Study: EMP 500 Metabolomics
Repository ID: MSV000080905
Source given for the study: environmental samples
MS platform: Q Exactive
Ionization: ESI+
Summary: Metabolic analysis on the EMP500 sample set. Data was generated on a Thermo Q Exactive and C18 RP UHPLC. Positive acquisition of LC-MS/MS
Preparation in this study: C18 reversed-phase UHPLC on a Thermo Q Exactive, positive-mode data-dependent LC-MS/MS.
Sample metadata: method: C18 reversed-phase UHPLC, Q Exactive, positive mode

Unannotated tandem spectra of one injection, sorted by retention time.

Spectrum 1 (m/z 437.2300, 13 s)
68.9028	15
80.9481	18
110.1248	17
149.0233	115
437.2352	999

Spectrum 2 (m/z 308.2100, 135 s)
71.0493	386
81.0700	472
85.0649	446
87.0441	795
93.0699	456
95.0490	635
95.0854	470
97.0647	447
99.0440	999
105.0697	349
107.0854	599
109.0648	933
111.0806	406
119.0857	526
121.1012	498
123.0805	663
125.0962	628
127.0755	365
133.1010	413
135.0803	466
147.1166	344
149.0962	504
153.0912	369
161.0964	340
163.1119	440
181.1223	352
205.1220	453
291.1968	382

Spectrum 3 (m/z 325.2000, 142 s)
71.0495	44
81.0700	45
83.0493	45
87.0440	41
93.0699	40
95.0492	51
95.0855	50
97.0648	36
99.0441	106
107.0855	60
109.0648	67
111.0806	50
119.0857	37
123.0804	67
125.0961	62
135.0805	55
149.0964	39
151.0755	47
153.0911	36
165.0913	43
179.1065	37
239.0959	42
283.0845	49
289.1443	55
289.1802	44
306.2056	48
307.1530	64
325.1987	999

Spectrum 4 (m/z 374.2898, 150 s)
81.0700	518
93.0700	491
95.0491	473
95.0855	506
97.0649	783
99.0440	872
107.0855	569
109.0649	564
109.1012	581
119.0856	456
123.0805	558
125.0960	852
127.0752	738
133.1011	451
137.0964	471
143.1067	655
149.0963	529
153.0910	670
155.1066	616
167.1070	574
193.1587	521
211.1328	541
275.2004	745
281.1746	486
293.1748	999
293.2109	937
311.1851	479
329.1956	542

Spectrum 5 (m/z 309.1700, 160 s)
71.0494	103
81.0700	140
93.0699	140
95.0491	112
95.0856	141
97.0648	116
99.0441	200
99.0804	105
107.0855	199
109.0648	169
109.1012	134
111.0804	121
119.0855	133
121.1012	152
123.0804	162
125.0962	114
133.1011	100
135.0803	149
137.0960	129
145.1013	132
147.1169	97
149.0961	100
163.1117	96
195.1015	131
273.1848	129
291.1588	104
291.1957	205
309.1670	999

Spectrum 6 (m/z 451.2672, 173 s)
71.0498	41
81.0702	48
83.0492	50
85.0652	45
93.0696	50
95.0490	52
95.0854	56
99.0441	85
107.0856	66
109.0648	71
109.1011	59
111.0812	36
123.0801	52
125.0960	88
127.0755	47
135.0802	46
149.0970	44
153.0916	49
163.1117	45
165.0915	50
167.1079	40
245.1374	49
251.1270	41
335.1824	108
393.2198	100
433.2635	54
447.3445	51
451.2710	999

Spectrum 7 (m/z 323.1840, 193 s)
69.0703	101
81.0700	168
93.0699	154
95.0492	141
95.0857	173
97.0650	110
99.0438	118
99.0804	102
105.0699	121
107.0855	265
109.0649	198
111.0805	154
119.0857	130
121.1013	144
123.0804	192
125.0961	183
133.1012	120
135.0808	179
137.0964	145
149.0963	167
153.0912	213
165.0911	107
167.1068	192
179.1060	97
195.1011	97
287.1642	137
305.1737	142
323.1830	999

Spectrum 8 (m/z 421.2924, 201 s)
71.0495	500
81.0701	807
83.0857	504
85.0648	401
93.0701	595
95.0492	397
95.0857	822
97.1013	413
99.0440	627
107.0857	893
109.0648	532
109.1014	577
111.0805	723
119.0854	410
121.1010	578
123.0420	412
123.0803	540
125.0959	999
133.1010	473
135.0803	579
143.1067	398
155.1067	417
193.1205	502
203.1276	479
217.1445	697
249.1455	602
387.2387	682
403.2880	717

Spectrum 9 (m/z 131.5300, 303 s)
78.9989	27
87.0041	171
88.0043	999
89.0019	190
97.0095	487
98.0072	89
100.0142	29
106.0148	22
111.0202	31
113.9637	66
115.9640	225
116.9721	45
117.9594	42

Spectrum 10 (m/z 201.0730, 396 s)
74.0964	24
114.9562	42
128.1436	40
178.9607	43
201.0733	999

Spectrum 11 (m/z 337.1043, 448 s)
90.9765	110
174.0981	30
247.2797	28
285.0860	30
337.1039	999

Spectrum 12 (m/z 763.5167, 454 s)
59.0608	346
60.0448	105
101.0710	999
